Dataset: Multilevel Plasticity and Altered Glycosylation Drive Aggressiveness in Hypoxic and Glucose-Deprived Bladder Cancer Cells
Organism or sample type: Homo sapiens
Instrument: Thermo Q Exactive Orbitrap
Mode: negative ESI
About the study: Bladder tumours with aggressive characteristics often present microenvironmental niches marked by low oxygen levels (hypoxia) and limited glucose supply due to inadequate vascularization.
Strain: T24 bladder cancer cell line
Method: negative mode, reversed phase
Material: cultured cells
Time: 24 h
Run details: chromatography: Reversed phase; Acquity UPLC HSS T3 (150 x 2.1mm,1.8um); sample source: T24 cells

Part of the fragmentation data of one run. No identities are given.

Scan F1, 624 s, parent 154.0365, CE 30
>50%: 127.025,87.999,85.003
10-50%: 103.995
<10%: 97.053,89.037,68.995

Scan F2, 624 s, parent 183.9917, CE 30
>50%: 113.988,112.985,90.009,68.995
10-50%: 165.149,69.998
<10%: 163.124,116.928,91.959,76.964,63.059,59.007

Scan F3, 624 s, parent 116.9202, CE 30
>50%: 99.925
10-50%: 66.009
<10%: 100.925,90.009,73.028

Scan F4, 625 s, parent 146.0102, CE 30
>50%: 61.987
<10%: 146.010

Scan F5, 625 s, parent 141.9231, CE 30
>50%: 99.925
10-50%: 109.933
<10%: 141.923,100.925

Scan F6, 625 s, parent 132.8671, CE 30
>50%: 132.867,68.995
10-50%: 115.920,112.985
<10%: 90.009

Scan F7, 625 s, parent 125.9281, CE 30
>50%: 125.928
<10%: 96.959,59.084,57.969

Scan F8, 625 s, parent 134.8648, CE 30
>50%: 134.865
10-50%: 99.925

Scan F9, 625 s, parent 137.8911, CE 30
>50%: 137.891
10-50%: 96.959
<10%: 77.964

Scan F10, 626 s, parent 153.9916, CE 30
>50%: 153.992,127.025,87.999,85.003
<10%: 128.085,103.994,102.030,78.959,66.008

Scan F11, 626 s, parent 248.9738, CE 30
>50%: 248.974
10-50%: 229.249,165.146
<10%: 94.989,91.092,60.949

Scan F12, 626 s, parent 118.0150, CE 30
>50%: 118.015,66.009
<10%: 100.925

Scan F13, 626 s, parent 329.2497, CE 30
>50%: 329.250
10-50%: 285.259
<10%: 165.196,165.138,154.959,144.992,119.113,63.919,59.013

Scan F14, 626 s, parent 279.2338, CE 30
>50%: 279.234
<10%: 258.143,212.198,165.141,165.114

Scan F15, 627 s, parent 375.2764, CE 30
>50%: 279.234,165.137
10-50%: 229.259,106.998,100.954,79.006,63.899

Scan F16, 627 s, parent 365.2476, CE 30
>50%: 257.242,165.136,73.068,57.993

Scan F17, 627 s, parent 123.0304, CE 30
>50%: 96.019
10-50%: 100.782,63.712,59.002
<10%: 54.245

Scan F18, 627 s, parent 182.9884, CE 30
>50%: 112.985,68.995

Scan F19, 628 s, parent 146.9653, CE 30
>50%: 61.987

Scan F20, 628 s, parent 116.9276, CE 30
>50%: 116.928
10-50%: 99.925,66.009
<10%: 103.920,100.925,90.009,73.028

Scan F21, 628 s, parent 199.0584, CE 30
>50%: 61.987

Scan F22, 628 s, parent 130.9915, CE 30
>50%: 61.987
<10%: 65.997

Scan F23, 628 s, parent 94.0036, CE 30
>50%: 94.004
10-50%: 88.879,73.270,71.944,55.703,54.875

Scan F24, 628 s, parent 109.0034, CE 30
>50%: 81.992
10-50%: 109.004,101.135,89.070,54.051

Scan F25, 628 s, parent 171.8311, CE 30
>50%: 136.862,134.865
10-50%: 171.832,165.139
<10%: 169.848,165.194,92.126

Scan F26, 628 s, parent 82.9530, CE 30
>50%: 82.953
<10%: 66.958,60.085,52.970

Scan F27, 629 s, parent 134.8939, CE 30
>50%: 134.894
<10%: 100.925,99.925

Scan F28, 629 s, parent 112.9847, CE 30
>50%: 68.995
<10%: 112.985

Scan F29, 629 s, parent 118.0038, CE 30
>50%: 66.009
10-50%: 118.004
<10%: 100.925

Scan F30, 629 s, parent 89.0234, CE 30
>50%: 89.023
<10%: 85.840,66.837,58.746

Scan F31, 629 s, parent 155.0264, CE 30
>50%: 155.027,57.975
10-50%: 85.003
<10%: 127.025,113.101,96.959

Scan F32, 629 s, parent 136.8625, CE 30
>50%: 136.862
10-50%: 99.925,66.008
<10%: 65.997,65.013

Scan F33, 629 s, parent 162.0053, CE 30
>50%: 115.920
10-50%: 118.015,66.009
<10%: 118.992,116.920,61.987

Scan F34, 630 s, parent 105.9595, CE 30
>50%: 105.960
<10%: 95.967,69.957,65.013

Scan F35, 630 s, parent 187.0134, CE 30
>50%: 165.192,165.141,124.385,93.587,84.258,83.499,80.532,77.025,71.592,60.414,60.188,57.398,55.694,52.673
10-50%: 63.401

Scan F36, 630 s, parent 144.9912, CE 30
>50%: 115.920,80.995
<10%: 118.015,116.920,99.977,62.988

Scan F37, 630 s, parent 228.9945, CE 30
>50%: 112.985
10-50%: 182.988,165.146,68.994

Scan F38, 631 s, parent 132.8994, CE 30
>50%: 132.899,68.995
10-50%: 115.920,112.985
<10%: 115.003

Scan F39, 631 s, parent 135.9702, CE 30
>50%: 135.970
10-50%: 99.925,93.020,80.964,66.008,65.013
<10%: 65.997,58.984

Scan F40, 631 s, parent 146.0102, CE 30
>50%: 61.987
<10%: 146.010

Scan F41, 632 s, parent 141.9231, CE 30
>50%: 99.925
10-50%: 109.933
<10%: 141.923,100.925

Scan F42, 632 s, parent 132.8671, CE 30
>50%: 132.867,68.995
10-50%: 115.920,112.985
<10%: 106.040,101.063,90.009,65.997,56.896

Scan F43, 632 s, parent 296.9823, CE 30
>50%: 112.985
10-50%: 68.995
<10%: 165.142,107.072,98.136,60.052

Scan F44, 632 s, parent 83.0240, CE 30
>50%: 83.024
10-50%: 66.958
<10%: 69.959,64.091

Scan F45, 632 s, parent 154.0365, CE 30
>50%: 127.026,87.999,85.003
<10%: 112.937,83.966,60.948

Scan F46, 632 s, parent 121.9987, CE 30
>50%: 96.020,61.987
10-50%: 109.546,98.228,89.889,88.275,82.783

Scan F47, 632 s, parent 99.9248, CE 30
>50%: 99.925
<10%: 72.301,70.870,65.777,59.011,55.092

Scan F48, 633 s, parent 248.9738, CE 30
>50%: 248.974
10-50%: 165.134
<10%: 202.042,198.031,177.180,164.023,160.895,119.115,88.918,68.968,62.978

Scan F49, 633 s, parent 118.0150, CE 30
>50%: 118.015,66.009
<10%: 100.925

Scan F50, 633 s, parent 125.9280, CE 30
>50%: 125.928
<10%: 109.898,77.963

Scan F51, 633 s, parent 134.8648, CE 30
>50%: 134.865
10-50%: 99.925

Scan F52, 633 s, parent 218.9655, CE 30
>50%: 112.985
10-50%: 182.987,165.145,128.110,75.054,68.995

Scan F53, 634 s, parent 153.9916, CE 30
>50%: 153.992,127.025,87.999,85.003
<10%: 66.009

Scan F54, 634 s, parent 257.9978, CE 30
>50%: 243.164,237.992,165.186,165.138
10-50%: 64.902

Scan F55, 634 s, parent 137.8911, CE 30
>50%: 137.891,96.959
<10%: 104.003,55.986

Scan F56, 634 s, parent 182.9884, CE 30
>50%: 112.985,68.995

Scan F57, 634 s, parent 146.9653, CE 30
>50%: 61.987

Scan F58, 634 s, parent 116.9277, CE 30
>50%: 116.928
10-50%: 99.925,66.009
<10%: 100.925,90.009,73.028

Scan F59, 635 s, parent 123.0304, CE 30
>50%: 96.019
10-50%: 79.956
<10%: 119.992,82.014,65.998

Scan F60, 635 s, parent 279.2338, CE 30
>50%: 279.234
<10%: 131.003,119.930,74.993

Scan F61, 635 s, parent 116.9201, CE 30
>50%: 99.925,66.009
10-50%: 100.925,90.009
<10%: 73.028

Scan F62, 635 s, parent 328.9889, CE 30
>50%: 144.991
10-50%: 228.549,165.140,90.785,90.463,83.294,71.151,70.264,67.733,58.551

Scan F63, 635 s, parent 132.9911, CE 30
>50%: 68.995
10-50%: 115.920,112.985
<10%: 50.070

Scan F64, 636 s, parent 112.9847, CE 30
>50%: 68.995
<10%: 112.985

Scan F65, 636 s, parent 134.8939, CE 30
>50%: 134.894
<10%: 99.925,89.004

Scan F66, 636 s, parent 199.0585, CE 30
>50%: 61.987
<10%: 165.142,136.863

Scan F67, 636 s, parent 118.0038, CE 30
>50%: 66.009
10-50%: 118.004
<10%: 100.925

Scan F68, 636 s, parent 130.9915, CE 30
>50%: 61.987
<10%: 115.920

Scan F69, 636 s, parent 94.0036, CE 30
>50%: 94.004
10-50%: 79.956,66.009,61.676,61.562,61.559,54.326

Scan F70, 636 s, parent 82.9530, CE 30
>50%: 82.953
<10%: 66.958,53.232

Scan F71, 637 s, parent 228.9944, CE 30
>50%: 112.985
10-50%: 170.696,165.384,165.136,68.994
<10%: 96.785,54.449

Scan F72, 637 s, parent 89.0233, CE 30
>50%: 89.023
<10%: 86.403,75.016,55.567,54.974

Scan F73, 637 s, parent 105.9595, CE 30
>50%: 105.960
<10%: 90.945,65.013,55.989

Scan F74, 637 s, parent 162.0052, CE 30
>50%: 115.920
10-50%: 118.015,66.009,61.987
<10%: 118.992,116.920
